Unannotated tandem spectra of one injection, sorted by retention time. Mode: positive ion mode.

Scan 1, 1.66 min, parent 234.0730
{"peakList": {"93.0469": 0.182, "110.0748": 0.120, "132.9056": 0.110, "151.0580": 0.154, "152.0662": 0.312, "153.0698": 0.116, "176.0677": 0.514, "177.0723": 0.343, "178.0814": 0.668, "200.9119": 0.168, "205.0701": 1.000, "206.0768": 0.313, "218.9264": 0.114, "234.0743": 0.756}}

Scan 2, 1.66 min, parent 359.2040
{"peakList": {"77.0419": 0.165, "79.0562": 0.220, "91.0556": 0.124, "95.0655": 0.086, "97.0789": 1.000, "103.0577": 0.508, "107.0524": 0.281, "109.0804": 0.235, "153.0689": 0.197, "199.1227": 0.095, "211.1475": 0.937, "212.1569": 0.147, "245.1330": 0.372, "359.2035": 0.796}}

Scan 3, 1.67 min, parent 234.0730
{"peakList": {"110.0760": 0.176, "133.9057": 0.072, "138.9643": 0.068, "151.0551": 0.081, "152.0661": 0.437, "176.0666": 0.409, "177.0724": 0.307, "178.0806": 0.359, "200.9117": 0.176, "205.0702": 1.000, "206.0768": 0.740, "216.0615": 0.068, "218.9220": 0.121, "234.0731": 0.828}}

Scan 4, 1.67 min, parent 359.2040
{"peakList": {"77.0405": 0.091, "95.0585": 0.090, "97.0799": 0.535, "103.0575": 0.611, "107.0514": 0.162, "109.0780": 0.108, "131.0512": 0.075, "153.0645": 0.094, "165.1446": 0.097, "211.1473": 1.000, "212.1495": 0.130, "245.1305": 0.179, "271.1626": 0.065, "359.2021": 0.910}}

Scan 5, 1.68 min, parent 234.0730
{"peakList": {"82.0496": 0.077, "110.0769": 0.166, "138.9554": 0.093, "149.0319": 0.075, "151.0581": 0.126, "152.0644": 0.311, "176.0661": 0.402, "177.0759": 0.163, "178.0832": 0.459, "200.9082": 0.271, "205.0702": 1.000, "206.0801": 0.343, "218.9159": 0.085, "234.0729": 0.677}}

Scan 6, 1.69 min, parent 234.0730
{"peakList": {"110.0719": 0.206, "134.8963": 0.106, "136.8954": 0.271, "138.9606": 0.172, "152.0643": 0.326, "176.0662": 0.235, "177.0724": 0.447, "178.0815": 0.540, "200.9126": 0.148, "205.0686": 0.706, "206.0768": 0.445, "207.0857": 0.270, "218.9266": 0.103, "234.0716": 1.000}}

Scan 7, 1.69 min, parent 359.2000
{"peakList": {"79.0584": 0.123, "97.0797": 0.859, "103.0565": 0.627, "107.0536": 0.233, "109.0823": 0.209, "131.0503": 0.073, "133.0500": 0.100, "153.0697": 0.220, "155.0770": 0.082, "211.1479": 1.000, "212.1536": 0.199, "245.1341": 0.244, "332.1351": 0.098, "359.2033": 0.874}}

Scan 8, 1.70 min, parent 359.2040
{"peakList": {"77.0410": 0.069, "79.0580": 0.103, "95.0635": 0.126, "97.0790": 0.472, "103.0573": 0.322, "105.0808": 0.065, "107.0547": 0.226, "109.0795": 0.125, "167.0792": 0.084, "182.1150": 0.089, "211.1478": 1.000, "245.1284": 0.173, "301.1684": 0.070, "359.1986": 0.590}}

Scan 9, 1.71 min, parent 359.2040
{"peakList": {"79.0589": 0.086, "95.0645": 0.090, "97.0793": 0.707, "103.0592": 0.446, "107.0515": 0.153, "108.0556": 0.071, "109.0778": 0.130, "144.0822": 0.072, "153.0660": 0.095, "211.1490": 1.000, "212.1503": 0.089, "245.1285": 0.262, "278.8949": 0.096, "359.2044": 0.596}}

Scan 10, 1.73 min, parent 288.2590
{"peakList": {"74.0639": 0.194, "86.1020": 0.048, "88.0778": 1.000, "103.0581": 0.161, "107.0518": 0.138, "115.0550": 0.154, "118.0632": 0.094, "120.0519": 0.130, "128.0503": 0.094, "130.0620": 0.162, "131.0730": 0.055, "242.2576": 0.107, "246.1003": 0.145, "256.0977": 0.072}}

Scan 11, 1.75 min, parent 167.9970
{"peakList": {"78.0316": 0.123, "80.0541": 0.131, "108.0049": 0.360, "109.0176": 0.207, "110.0213": 0.111, "111.0199": 0.115, "114.0403": 0.203, "115.0538": 0.189, "124.0268": 0.362, "134.0069": 0.193, "135.0176": 1.000, "136.0242": 0.589, "139.0622": 0.129, "166.0690": 0.121}}

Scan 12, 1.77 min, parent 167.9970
{"peakList": {"77.0386": 0.120, "80.0524": 0.301, "86.0199": 0.089, "92.0579": 0.218, "108.0067": 0.250, "109.0132": 0.201, "114.0352": 0.223, "115.0584": 0.429, "127.0537": 0.091, "128.0572": 0.086, "134.0072": 0.135, "135.0169": 1.000, "136.0238": 0.384, "167.9986": 0.106}}

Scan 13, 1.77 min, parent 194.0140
{"peakList": {"98.9855": 0.122, "102.0375": 0.112, "107.0518": 0.187, "108.0082": 0.452, "109.0150": 0.232, "115.0576": 0.303, "122.0103": 0.254, "135.0194": 0.117, "136.0235": 0.142, "140.0544": 0.542, "160.0222": 0.107, "165.9820": 1.000, "167.0589": 0.156, "169.0789": 0.236}}

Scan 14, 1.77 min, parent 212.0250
{"peakList": {"92.0524": 0.051, "108.0065": 0.114, "109.0132": 0.215, "110.0216": 0.067, "122.0095": 0.067, "124.0249": 0.200, "135.0172": 0.758, "136.0246": 0.448, "140.0544": 0.030, "165.9820": 0.194, "167.9977": 1.000, "169.0020": 0.050, "169.9939": 0.046, "194.0144": 0.038}}

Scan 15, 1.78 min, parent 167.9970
{"peakList": {"65.0395": 0.104, "80.0507": 0.157, "81.9901": 0.130, "84.9622": 0.099, "91.0444": 0.103, "108.0051": 0.137, "109.0115": 0.601, "115.0588": 0.431, "124.0246": 0.202, "127.0560": 0.115, "135.0165": 1.000, "136.0214": 0.144, "138.0174": 0.118, "167.9975": 0.216}}

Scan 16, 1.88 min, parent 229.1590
{"peakList": {"67.0594": 0.496, "70.0704": 1.000, "72.0474": 0.333, "72.9431": 0.604, "78.0396": 0.333, "93.0734": 0.324, "97.9757": 0.406, "128.0565": 0.487, "154.0773": 0.435, "155.0687": 0.342, "160.0779": 0.351, "168.0872": 0.342, "173.1172": 0.351, "176.0482": 0.315}}

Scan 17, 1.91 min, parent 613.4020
{"peakList": {"107.0519": 0.307, "121.0675": 0.039, "138.1314": 0.502, "139.1328": 0.056, "152.1479": 0.101, "194.1935": 0.086, "204.1406": 0.028, "244.1741": 0.332, "245.1766": 0.056, "251.2164": 0.082, "258.1893": 0.058, "357.2595": 1.000, "357.3238": 0.032, "358.2650": 0.173}}

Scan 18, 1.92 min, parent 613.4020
{"peakList": {"70.0693": 0.039, "107.0520": 0.424, "108.0545": 0.041, "126.1307": 0.040, "138.1307": 0.594, "139.1381": 0.041, "152.1467": 0.090, "194.1917": 0.083, "244.1754": 0.363, "245.1747": 0.059, "251.2188": 0.042, "258.1901": 0.063, "357.2600": 1.000, "358.2657": 0.229}}

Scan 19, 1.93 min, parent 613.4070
{"peakList": {"107.0514": 0.354, "127.1281": 0.026, "136.1171": 0.041, "138.1316": 0.482, "139.1346": 0.049, "152.1477": 0.089, "229.1593": 0.063, "244.1747": 0.312, "245.1812": 0.044, "251.2059": 0.047, "251.2227": 0.036, "258.1867": 0.073, "357.2599": 1.000, "358.2596": 0.104}}

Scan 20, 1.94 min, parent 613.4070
{"peakList": {"107.0544": 0.329, "131.0751": 0.044, "136.0837": 0.066, "138.1324": 0.492, "139.1367": 0.074, "152.1472": 0.099, "194.1969": 0.078, "229.1598": 0.076, "244.1751": 0.256, "245.1771": 0.084, "258.1933": 0.054, "357.2578": 1.000, "358.2646": 0.315, "359.2597": 0.040}}

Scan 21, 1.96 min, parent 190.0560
{"peakList": {"89.0416": 0.850, "90.0430": 0.059, "116.0527": 1.000, "117.0566": 0.059, "144.0484": 0.889, "145.0512": 0.074, "162.0596": 0.188}}

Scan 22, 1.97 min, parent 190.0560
{"peakList": {"89.0418": 0.897, "90.0437": 0.073, "116.0527": 1.000, "117.0544": 0.078, "144.0482": 0.922, "145.0507": 0.090, "162.0589": 0.173}}

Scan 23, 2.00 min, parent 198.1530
{"peakList": {"65.9090": 0.053, "70.0744": 0.055, "72.9418": 0.053, "73.9415": 0.053, "82.0658": 0.055, "89.0431": 0.076, "96.9627": 0.102, "115.0584": 0.053, "121.9453": 0.090, "138.9564": 1.000, "139.9589": 0.097, "143.0642": 0.065, "144.0557": 0.058, "156.9634": 0.122}}

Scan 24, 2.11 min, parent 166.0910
{"peakList": {"77.0417": 0.410, "78.0391": 0.150, "79.0578": 0.115, "91.0565": 0.199, "94.0343": 0.106, "103.0551": 1.000, "104.0515": 0.057, "104.0601": 0.123, "110.0194": 0.039, "115.0589": 0.131, "118.0706": 0.061, "120.0866": 0.620, "121.0906": 0.068, "141.0586": 0.037}}

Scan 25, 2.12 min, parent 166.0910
{"peakList": {"77.0422": 0.318, "83.0657": 0.056, "91.0581": 0.273, "93.0725": 0.255, "103.0557": 1.000, "104.0640": 0.101, "110.0284": 0.080, "114.9819": 0.044, "119.0675": 0.052, "120.0854": 0.603, "121.0949": 0.047, "138.0366": 0.058, "140.0500": 0.044, "141.0742": 0.056}}

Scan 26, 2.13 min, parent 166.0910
{"peakList": {"77.0426": 0.348, "78.0421": 0.036, "91.0551": 0.176, "93.0739": 0.046, "94.0692": 0.052, "102.0504": 0.122, "103.0555": 1.000, "107.0540": 0.038, "111.0473": 0.041, "120.0839": 0.452, "121.0932": 0.063, "125.1108": 0.041, "139.1027": 0.057, "140.0507": 0.048}}

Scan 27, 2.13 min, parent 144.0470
{"peakList": {"62.9330": 0.413, "62.9907": 0.091, "63.0137": 0.148, "63.0258": 0.119, "64.9280": 0.178, "89.0360": 0.297, "89.0434": 1.000, "91.0607": 0.205, "92.0626": 0.094, "103.9583": 0.477, "105.9553": 0.131, "116.0513": 0.890, "117.0562": 0.131, "128.0681": 0.129}}

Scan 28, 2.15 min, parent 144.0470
{"peakList": {"62.9340": 0.576, "62.9909": 0.070, "64.9302": 0.297, "78.0424": 0.130, "89.0429": 1.000, "91.0613": 0.149, "103.9593": 0.230, "105.9513": 0.197, "116.0550": 0.348, "117.0674": 0.115, "128.0474": 0.142, "132.0605": 0.110, "140.0503": 0.089, "144.0496": 0.070}}

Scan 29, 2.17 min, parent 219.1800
{"peakList": {"91.0587": 0.396, "105.0719": 0.522, "119.0875": 1.000, "121.1067": 0.302, "122.9459": 0.293, "128.0625": 0.392, "129.0744": 0.406, "130.0805": 0.240, "131.0881": 0.549, "133.1060": 0.390, "145.1052": 0.423, "147.0850": 0.220, "161.1353": 0.469, "203.1467": 0.489}}

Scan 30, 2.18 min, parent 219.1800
{"peakList": {"103.0605": 0.286, "105.0733": 1.000, "115.0580": 0.361, "117.0693": 0.177, "119.0878": 0.497, "121.1013": 0.329, "122.9489": 0.216, "128.0599": 0.338, "133.1028": 0.426, "145.1042": 0.466, "146.1075": 0.203, "161.1349": 0.193, "173.1007": 0.221, "203.1491": 0.782}}

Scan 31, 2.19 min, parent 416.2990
{"peakList": {"91.0573": 0.043, "119.0889": 0.022, "121.1046": 0.024, "133.1047": 0.030, "203.1477": 0.425, "204.1519": 0.054, "219.1793": 1.000, "220.1822": 0.167}}

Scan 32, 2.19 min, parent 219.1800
{"peakList": {"77.0420": 0.214, "91.0584": 0.825, "93.0713": 0.287, "105.0747": 1.000, "115.0564": 0.220, "119.0904": 0.935, "121.1050": 0.469, "129.0718": 0.214, "133.1049": 0.958, "145.1017": 0.242, "147.0830": 0.340, "155.0915": 0.345, "203.1443": 0.464, "219.1787": 0.374}}

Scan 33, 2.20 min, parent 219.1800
{"peakList": {"105.0724": 0.687, "115.0569": 0.352, "117.0733": 0.312, "119.0863": 0.718, "121.1041": 0.346, "128.0643": 0.264, "131.0872": 0.258, "133.1028": 0.310, "145.1026": 0.458, "161.1417": 0.434, "173.1021": 0.265, "203.1496": 1.000, "204.1485": 0.228, "219.1779": 0.259}}

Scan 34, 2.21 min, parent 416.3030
{"peakList": {"91.0574": 0.040, "121.1043": 0.025, "133.1040": 0.023, "161.1346": 0.020, "203.1472": 0.387, "204.1506": 0.040, "219.1790": 1.000, "220.1824": 0.146}}

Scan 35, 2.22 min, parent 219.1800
{"peakList": {"105.0706": 0.334, "119.0903": 0.392, "121.1043": 0.264, "129.0712": 0.182, "133.1027": 1.000, "145.0678": 0.222, "145.1056": 0.307, "150.1028": 0.180, "161.0959": 0.190, "161.1392": 0.299, "187.1086": 0.199, "188.1234": 0.224, "203.1439": 0.604, "219.1769": 0.317}}

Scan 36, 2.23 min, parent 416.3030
{"peakList": {"91.0589": 0.036, "121.1056": 0.024, "203.1474": 0.325, "204.1502": 0.044, "219.1787": 1.000, "220.1824": 0.144}}

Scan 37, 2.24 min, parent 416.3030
{"peakList": {"91.0581": 0.037, "121.1041": 0.029, "133.1025": 0.033, "161.1344": 0.025, "203.1465": 0.309, "204.1487": 0.035, "219.1790": 1.000, "220.1831": 0.122}}

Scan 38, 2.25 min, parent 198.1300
{"peakList": {"72.9405": 0.124, "79.0583": 0.049, "91.0583": 0.115, "92.0595": 0.065, "96.0857": 0.076, "114.9725": 0.061, "115.0626": 0.065, "122.9534": 0.058, "138.9552": 1.000, "140.0538": 0.083, "140.9448": 0.106, "141.0050": 0.090, "156.9689": 0.247, "166.0730": 0.056}}

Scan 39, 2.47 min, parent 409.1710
{"peakList": {"130.0681": 0.035, "209.0394": 0.020, "245.0823": 0.027, "257.0482": 0.020, "268.2695": 0.037, "278.8888": 0.020, "279.1417": 0.036, "289.1072": 0.029, "289.2012": 0.024, "292.1225": 0.022, "338.8543": 0.150, "339.8509": 0.031, "356.8643": 0.091, "409.1668": 1.000}}

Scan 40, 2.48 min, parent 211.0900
{"peakList": {"113.0420": 0.066, "115.0568": 0.675, "116.0610": 0.103, "140.0537": 0.470, "141.0586": 0.140, "142.0727": 0.072, "166.0731": 0.136, "167.0648": 0.413, "168.0686": 0.310, "169.0809": 1.000, "170.0819": 0.097, "170.0966": 0.051, "192.0718": 0.258, "193.0792": 0.523}}

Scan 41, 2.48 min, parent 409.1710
{"peakList": {"70.0621": 0.075, "91.0588": 0.041, "107.0909": 0.039, "140.1491": 0.068, "147.0603": 0.091, "164.0607": 0.043, "165.0674": 0.047, "167.1256": 0.028, "190.1612": 0.056, "220.0692": 0.026, "224.1572": 0.063, "289.1103": 0.039, "338.8609": 0.152, "409.1681": 1.000}}

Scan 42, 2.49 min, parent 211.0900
{"peakList": {"115.0574": 0.586, "116.0619": 0.137, "139.0565": 0.148, "140.0541": 0.441, "141.0548": 0.130, "142.0680": 0.156, "166.0692": 0.100, "167.0645": 0.316, "168.0735": 0.265, "169.0798": 1.000, "170.0852": 0.185, "192.0721": 0.314, "193.0791": 0.716, "211.0925": 0.157}}

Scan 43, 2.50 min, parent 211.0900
{"peakList": {"115.0553": 1.000, "139.0567": 0.166, "140.0526": 0.841, "141.0574": 0.151, "142.0649": 0.164, "166.0714": 0.176, "167.0622": 0.394, "167.0727": 0.159, "168.0758": 0.385, "169.0803": 0.833, "170.0838": 0.125, "192.0693": 0.208, "193.0804": 0.705, "194.0852": 0.169}}

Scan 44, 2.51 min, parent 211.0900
{"peakList": {"80.9926": 0.071, "115.0574": 0.620, "140.0536": 0.397, "141.0568": 0.140, "142.0677": 0.072, "166.0727": 0.103, "167.0648": 0.427, "168.0739": 0.122, "169.0802": 1.000, "170.0815": 0.093, "191.0615": 0.080, "192.0689": 0.124, "193.0800": 0.410, "211.0909": 0.132}}

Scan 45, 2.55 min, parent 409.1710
{"peakList": {"69.0737": 0.028, "93.0753": 0.034, "121.0704": 0.029, "140.1483": 0.026, "143.0457": 0.034, "194.0751": 0.049, "194.1966": 0.029, "205.0835": 0.036, "210.0837": 0.041, "338.8574": 0.226, "340.8567": 0.032, "356.8541": 0.039, "356.8866": 0.040, "409.1698": 1.000}}

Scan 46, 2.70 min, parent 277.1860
{"peakList": {"116.0624": 0.118, "128.0658": 0.107, "132.9082": 0.268, "133.9171": 0.127, "149.9120": 0.176, "150.9154": 0.125, "163.0839": 0.112, "167.9212": 0.140, "179.1105": 0.999, "180.1172": 0.123, "198.9285": 0.154, "217.1583": 0.135, "219.1446": 0.141, "235.1734": 1.000}}

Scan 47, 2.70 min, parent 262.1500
{"peakList": {"145.0671": 0.055, "173.0882": 0.052, "186.0940": 0.111, "187.1033": 0.258, "188.1125": 0.050, "202.1253": 0.088, "203.1345": 0.191, "205.0786": 0.040, "206.0795": 0.053, "232.1021": 0.177, "246.1169": 1.000, "247.1217": 0.359, "248.1240": 0.061, "262.1512": 0.346}}

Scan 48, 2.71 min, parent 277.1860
{"peakList": {"119.0891": 0.072, "123.0448": 0.075, "129.0744": 0.086, "131.0848": 0.118, "132.9078": 0.067, "133.9139": 0.192, "149.9100": 0.071, "167.9156": 0.061, "179.1105": 0.959, "180.1114": 0.120, "217.1649": 0.080, "219.1400": 0.228, "235.1752": 1.000, "236.1785": 0.124}}

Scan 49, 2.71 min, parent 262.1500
{"peakList": {"145.0677": 0.037, "146.0989": 0.047, "173.0863": 0.049, "186.0946": 0.106, "187.1027": 0.115, "188.1123": 0.052, "202.1245": 0.038, "203.1339": 0.145, "206.0851": 0.058, "232.1038": 0.144, "246.1177": 1.000, "247.1246": 0.253, "248.1292": 0.061, "262.1501": 0.233}}

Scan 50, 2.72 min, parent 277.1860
{"peakList": {"123.0474": 0.078, "129.0750": 0.070, "132.9050": 0.047, "133.9168": 0.053, "149.9086": 0.071, "161.0963": 0.039, "163.0765": 0.092, "179.1099": 0.967, "180.1143": 0.072, "189.1309": 0.049, "217.1643": 0.093, "219.1429": 0.131, "235.1732": 1.000, "236.1770": 0.139}}

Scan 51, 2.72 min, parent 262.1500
{"peakList": {"145.0907": 0.035, "146.0990": 0.039, "186.0945": 0.115, "187.1047": 0.136, "188.1063": 0.048, "202.1277": 0.050, "203.1361": 0.163, "204.1401": 0.034, "205.0779": 0.034, "206.0850": 0.045, "232.1022": 0.154, "246.1177": 1.000, "247.1238": 0.373, "262.1493": 0.302}}

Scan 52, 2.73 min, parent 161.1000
{"peakList": {"77.0417": 0.418, "91.0573": 0.468, "103.0579": 0.548, "105.0731": 0.519, "115.0570": 0.425, "116.0641": 0.090, "117.0727": 0.350, "121.0681": 0.436, "127.0578": 0.351, "128.0645": 0.301, "131.0525": 1.000, "132.0574": 0.128, "145.0681": 0.589, "146.0760": 0.419}}

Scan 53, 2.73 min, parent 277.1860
{"peakList": {"91.0565": 0.065, "107.0520": 0.060, "123.0490": 0.072, "131.0884": 0.076, "132.9097": 0.069, "133.9155": 0.068, "159.0840": 0.088, "163.0793": 0.097, "179.1114": 0.967, "180.1159": 0.091, "217.1610": 0.130, "219.1425": 0.111, "235.1743": 1.000, "236.1789": 0.091}}

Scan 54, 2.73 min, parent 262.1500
{"peakList": {"145.0681": 0.029, "146.0625": 0.029, "186.0946": 0.124, "187.1032": 0.133, "188.1096": 0.036, "202.1251": 0.031, "203.1362": 0.147, "205.0797": 0.035, "206.0861": 0.043, "232.1019": 0.126, "246.1171": 1.000, "247.1234": 0.330, "248.1293": 0.046, "262.1490": 0.271}}

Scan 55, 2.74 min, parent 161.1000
{"peakList": {"77.0415": 0.414, "91.0569": 0.509, "103.0572": 0.521, "105.0722": 0.496, "115.0570": 0.386, "116.0644": 0.131, "117.0731": 0.242, "121.0684": 0.652, "127.0568": 0.389, "128.0634": 0.266, "131.0532": 1.000, "132.0570": 0.135, "145.0687": 0.646, "146.0767": 0.485}}

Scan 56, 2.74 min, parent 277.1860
{"peakList": {"117.0743": 0.035, "123.0478": 0.057, "128.0658": 0.035, "129.0732": 0.071, "131.0891": 0.053, "147.0832": 0.032, "159.0806": 0.037, "163.0783": 0.071, "179.1105": 0.947, "180.1148": 0.095, "217.1643": 0.082, "219.1425": 0.129, "235.1737": 1.000, "236.1766": 0.159}}

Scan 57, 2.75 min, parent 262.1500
{"peakList": {"146.1008": 0.044, "172.0811": 0.025, "173.0860": 0.031, "186.0950": 0.128, "187.1028": 0.124, "188.1083": 0.043, "203.1341": 0.146, "205.0787": 0.027, "206.0862": 0.025, "232.1019": 0.119, "246.1173": 1.000, "247.1239": 0.354, "248.1287": 0.039, "262.1494": 0.259}}

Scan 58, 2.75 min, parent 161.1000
{"peakList": {"77.0418": 0.391, "79.0570": 0.088, "91.0572": 0.368, "103.0576": 0.445, "105.0732": 0.505, "115.0574": 0.355, "117.0730": 0.252, "121.0682": 0.616, "127.0565": 0.260, "128.0656": 0.358, "131.0529": 1.000, "132.0568": 0.118, "145.0683": 0.507, "146.0759": 0.383}}

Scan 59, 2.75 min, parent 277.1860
{"peakList": {"91.0570": 0.058, "105.0737": 0.051, "107.0529": 0.054, "123.0468": 0.084, "129.0745": 0.057, "131.0891": 0.057, "159.0840": 0.049, "163.0796": 0.048, "179.1114": 1.000, "180.1151": 0.089, "217.1651": 0.073, "219.1421": 0.092, "235.1748": 0.833, "236.1785": 0.132}}

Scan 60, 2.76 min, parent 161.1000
{"peakList": {"77.0417": 0.409, "79.0574": 0.129, "91.0575": 0.351, "103.0573": 0.425, "105.0735": 0.410, "115.0573": 0.395, "117.0736": 0.246, "121.0691": 0.492, "127.0568": 0.256, "128.0647": 0.411, "131.0526": 1.000, "132.0572": 0.125, "145.0676": 0.527, "146.0758": 0.438}}

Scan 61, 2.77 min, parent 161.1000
{"peakList": {"77.0413": 0.443, "91.0568": 0.753, "103.0577": 0.705, "105.0727": 0.562, "115.0570": 0.558, "117.0727": 0.357, "121.0688": 0.550, "127.0585": 0.544, "128.0656": 0.427, "131.0531": 1.000, "132.0561": 0.218, "145.0685": 0.813, "146.0760": 0.488, "161.0963": 0.174}}

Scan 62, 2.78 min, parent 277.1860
{"peakList": {"123.0495": 0.062, "129.0736": 0.056, "131.0881": 0.082, "133.9129": 0.074, "135.0848": 0.044, "159.0835": 0.069, "163.0791": 0.129, "179.1108": 1.000, "180.1144": 0.077, "201.1287": 0.056, "217.1658": 0.126, "219.1449": 0.164, "235.1743": 0.948, "236.1776": 0.140}}

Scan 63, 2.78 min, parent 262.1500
{"peakList": {"131.0747": 0.024, "146.1001": 0.041, "186.0960": 0.129, "187.1035": 0.181, "188.1111": 0.043, "202.1270": 0.044, "203.1351": 0.124, "205.0779": 0.024, "206.0867": 0.036, "232.1013": 0.135, "246.1172": 1.000, "247.1239": 0.362, "248.1293": 0.049, "262.1500": 0.280}}

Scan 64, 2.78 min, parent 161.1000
{"peakList": {"77.0419": 0.476, "91.0566": 0.631, "103.0574": 0.553, "105.0735": 0.602, "115.0566": 0.314, "117.0734": 0.271, "121.0690": 0.453, "127.0576": 0.462, "128.0658": 0.444, "129.0696": 0.159, "131.0524": 1.000, "132.0565": 0.165, "145.0679": 0.653, "146.0767": 0.536}}

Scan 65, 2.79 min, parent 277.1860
{"peakList": {"107.0489": 0.062, "129.0737": 0.066, "131.0890": 0.098, "132.9083": 0.100, "133.9160": 0.099, "149.9112": 0.117, "163.0786": 0.077, "167.9227": 0.086, "179.1100": 1.000, "180.1154": 0.130, "217.1650": 0.081, "219.1428": 0.112, "235.1728": 0.897, "236.1748": 0.175}}

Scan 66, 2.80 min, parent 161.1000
{"peakList": {"77.0410": 0.603, "91.0588": 0.575, "103.0550": 0.524, "105.0730": 0.491, "115.0566": 0.469, "116.0642": 0.195, "117.0733": 0.234, "121.0682": 0.562, "127.0580": 0.287, "128.0672": 0.278, "131.0522": 1.000, "132.0585": 0.127, "145.0678": 0.566, "146.0755": 0.638}}

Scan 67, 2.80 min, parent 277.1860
{"peakList": {"91.0601": 0.120, "105.0752": 0.069, "123.0479": 0.149, "129.0726": 0.135, "132.9070": 0.081, "133.9141": 0.289, "149.9076": 0.083, "150.9168": 0.119, "151.9286": 0.093, "167.9220": 0.126, "179.1115": 0.970, "217.1619": 0.117, "235.1732": 1.000, "236.1757": 0.105}}

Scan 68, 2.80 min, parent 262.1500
{"peakList": {"91.0569": 0.035, "146.0978": 0.096, "173.0732": 0.063, "186.0948": 0.149, "187.1046": 0.124, "188.1075": 0.036, "202.1286": 0.070, "203.1342": 0.161, "205.0763": 0.066, "232.0974": 0.167, "233.1018": 0.038, "246.1173": 1.000, "247.1228": 0.508, "262.1490": 0.339}}

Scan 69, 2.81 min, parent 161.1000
{"peakList": {"77.0426": 0.311, "91.0575": 0.498, "103.0577": 0.448, "105.0745": 0.320, "115.0583": 0.506, "116.0652": 0.137, "117.0729": 0.255, "121.0683": 0.464, "127.0592": 0.177, "128.0650": 0.491, "131.0544": 1.000, "132.0574": 0.228, "145.0701": 0.387, "146.0769": 0.478}}

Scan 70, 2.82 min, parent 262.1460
{"peakList": {"129.0643": 0.040, "146.0989": 0.056, "157.0528": 0.081, "160.1199": 0.051, "162.1006": 0.124, "186.0943": 0.167, "187.1002": 0.099, "202.1271": 0.059, "203.1329": 0.083, "204.1367": 0.042, "232.1007": 0.158, "246.1186": 1.000, "247.1267": 0.249, "248.1184": 0.037}}

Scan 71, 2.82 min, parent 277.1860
{"peakList": {"132.0734": 0.309, "132.9072": 0.557, "133.9167": 1.000, "149.0270": 0.222, "149.9108": 0.852, "150.9178": 0.845, "151.9254": 0.250, "167.9235": 0.532, "168.9266": 0.246, "179.1121": 0.640, "201.0513": 0.225, "218.9212": 0.273, "219.1446": 0.239, "235.1736": 0.684}}

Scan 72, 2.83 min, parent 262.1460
{"peakList": {"135.9921": 0.070, "167.0633": 0.050, "186.0965": 0.106, "187.1048": 0.172, "187.2133": 0.063, "202.1329": 0.064, "203.1406": 0.210, "204.1435": 0.093, "205.0812": 0.096, "206.0859": 0.089, "232.1029": 0.196, "246.1174": 1.000, "247.1309": 0.303, "262.1490": 0.253}}

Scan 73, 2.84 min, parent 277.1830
{"peakList": {"128.0486": 0.216, "132.9099": 0.676, "133.9159": 1.000, "149.9099": 0.748, "150.9182": 0.626, "151.9252": 0.351, "154.9064": 0.397, "167.9238": 0.143, "179.1163": 0.281, "200.9199": 0.177, "201.0505": 0.160, "219.1417": 0.153, "235.1586": 0.227, "235.1799": 0.430}}

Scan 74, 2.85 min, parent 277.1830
{"peakList": {"107.0505": 0.104, "132.9083": 0.790, "133.1011": 0.116, "133.9144": 1.000, "149.9112": 0.845, "150.9163": 0.254, "151.9218": 0.271, "167.9198": 0.242, "179.1110": 0.284, "198.9312": 0.108, "201.0510": 0.227, "201.9204": 0.111, "218.9229": 0.146, "235.1711": 0.131}}

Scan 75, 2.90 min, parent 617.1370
{"peakList": {"120.0885": 0.201, "149.0268": 0.540, "180.1801": 0.208, "184.0768": 0.261, "189.1541": 0.153, "193.0564": 1.000, "194.0580": 0.145, "215.0398": 0.241, "237.0806": 0.550, "279.2490": 0.322, "314.0989": 0.196, "385.0938": 0.169, "529.7202": 0.172, "545.7203": 0.162}}

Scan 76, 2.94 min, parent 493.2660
{"peakList": {"95.0511": 0.125, "107.0506": 0.438, "124.9992": 0.042, "127.0886": 0.035, "134.0656": 0.036, "135.0839": 1.000, "148.0903": 0.039, "149.1008": 0.046, "173.1027": 0.053, "191.1197": 0.074, "209.1239": 0.065, "266.1463": 0.042, "292.1718": 0.077, "442.1349": 0.047}}

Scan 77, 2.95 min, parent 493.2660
{"peakList": {"91.0586": 0.050, "107.0517": 0.183, "114.0610": 0.047, "119.0531": 0.045, "135.0840": 1.000, "136.0804": 0.106, "143.0737": 0.181, "144.0798": 0.093, "173.1006": 0.074, "199.0959": 0.045, "209.1212": 0.045, "316.2218": 0.047, "316.9534": 0.050, "427.0945": 0.135}}

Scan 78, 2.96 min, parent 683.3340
{"peakList": {"126.0953": 0.070, "147.0672": 0.029, "180.1438": 0.020, "191.0785": 0.022, "199.1086": 0.024, "226.1604": 0.027, "261.2111": 0.031, "278.2566": 0.020, "334.0663": 0.024, "341.2612": 0.021, "508.7648": 0.026, "593.2640": 0.037, "605.2836": 0.027, "683.3309": 1.000}}

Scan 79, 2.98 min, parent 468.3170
{"peakList": {"81.0738": 0.020, "86.1001": 0.390, "98.9888": 0.043, "104.1105": 0.642, "105.1090": 0.024, "125.0035": 0.355, "166.0687": 0.093, "184.0773": 1.000, "185.0722": 0.070}}

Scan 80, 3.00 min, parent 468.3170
{"peakList": {"86.0993": 0.315, "87.1055": 0.023, "98.9873": 0.034, "104.1108": 0.517, "105.1121": 0.021, "125.0027": 0.308, "166.0679": 0.047, "184.0783": 1.000, "185.0812": 0.069}}

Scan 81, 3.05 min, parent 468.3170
{"peakList": {"71.0774": 0.027, "86.0992": 0.365, "87.1005": 0.021, "98.9870": 0.044, "104.1109": 0.376, "105.1168": 0.029, "117.0672": 0.031, "125.0037": 0.374, "166.0694": 0.058, "184.0775": 1.000, "236.1601": 0.029, "285.2485": 0.028, "286.2490": 0.021, "352.8023": 0.031}}

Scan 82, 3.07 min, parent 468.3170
{"peakList": {"86.1004": 0.407, "87.1021": 0.032, "98.9853": 0.024, "103.0154": 0.024, "104.1100": 0.561, "105.1114": 0.059, "123.1191": 0.026, "125.0042": 0.486, "166.0642": 0.095, "184.0767": 1.000, "185.0805": 0.043, "285.2494": 0.061, "286.2506": 0.024, "328.3371": 0.026}}

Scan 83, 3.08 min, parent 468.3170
{"peakList": {"125.0031": 0.173, "130.1324": 0.028, "166.0661": 0.106, "184.0760": 1.000, "185.0781": 0.034, "213.1175": 0.025, "347.8283": 0.023, "348.8125": 0.023, "359.1577": 0.024, "367.8289": 0.024}}

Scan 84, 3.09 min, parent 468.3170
{"peakList": {"86.0991": 0.363, "98.9898": 0.035, "104.1102": 0.562, "105.1130": 0.056, "125.0019": 0.205, "145.0433": 0.027, "163.0231": 0.026, "167.0716": 0.021, "184.0769": 1.000, "243.0940": 0.030, "323.1648": 0.021, "329.8141": 0.021, "338.1743": 0.049, "367.1040": 0.029}}

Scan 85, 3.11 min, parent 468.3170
{"peakList": {"86.0989": 0.902, "98.9911": 0.133, "104.1090": 0.466, "105.1132": 0.033, "106.1159": 0.044, "125.0021": 0.472, "184.0760": 1.000, "201.1304": 0.040, "209.1667": 0.038, "273.0364": 0.038, "285.2491": 0.091, "303.0909": 0.069, "328.2243": 0.044, "381.1273": 0.035}}

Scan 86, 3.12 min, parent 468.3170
{"peakList": {"86.0998": 0.496, "91.0578": 0.033, "104.1086": 0.906, "125.0039": 0.363, "161.1063": 0.037, "166.0683": 0.125, "174.0856": 0.061, "184.0771": 1.000, "185.0840": 0.037, "237.0791": 0.041, "285.2507": 0.106, "294.1924": 0.036, "303.9869": 0.053, "348.8269": 0.032}}

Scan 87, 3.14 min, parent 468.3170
{"peakList": {"81.9921": 0.193, "86.0977": 0.724, "93.0746": 0.060, "98.9894": 0.145, "104.1110": 0.935, "105.1127": 0.102, "125.0040": 0.205, "125.0132": 0.062, "166.0661": 0.156, "184.0780": 1.000, "184.2035": 0.083, "185.0802": 0.096, "205.0487": 0.083, "349.8252": 0.129}}

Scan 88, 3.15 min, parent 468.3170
{"peakList": {"86.0975": 0.429, "98.9905": 0.130, "104.1092": 0.771, "105.1139": 0.096, "125.0012": 0.345, "126.0109": 0.067, "127.0821": 0.083, "154.0275": 0.065, "184.0781": 1.000, "196.1108": 0.120, "220.9161": 0.102, "307.1135": 0.077, "323.2207": 0.067, "385.1965": 0.136}}

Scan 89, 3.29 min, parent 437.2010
{"peakList": {"86.0990": 0.114, "130.0670": 0.089, "137.0504": 0.100, "140.1395": 0.061, "143.0689": 0.061, "182.1535": 0.068, "192.0850": 0.068, "194.2452": 0.089, "198.0576": 0.061, "239.1645": 0.151, "249.1300": 0.107, "349.1849": 0.063, "368.2715": 0.065, "437.1993": 1.000}}

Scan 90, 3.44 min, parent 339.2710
{"peakList": {"69.0722": 0.141, "91.0575": 0.170, "93.0755": 0.199, "96.0830": 0.240, "108.0847": 0.199, "110.0992": 0.231, "122.0988": 0.129, "126.1299": 0.189, "136.1158": 0.605, "137.1253": 0.153, "138.1311": 0.532, "164.1470": 0.302, "194.1954": 1.000, "339.2725": 0.134}}

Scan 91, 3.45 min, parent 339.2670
{"peakList": {"69.0727": 0.096, "95.0881": 0.090, "96.0849": 0.245, "108.0844": 0.106, "109.1011": 0.206, "111.1147": 0.078, "124.1148": 0.088, "126.1283": 0.151, "136.1156": 0.192, "138.1309": 0.214, "142.0670": 0.109, "164.1473": 0.274, "194.1931": 1.000, "195.1980": 0.326}}
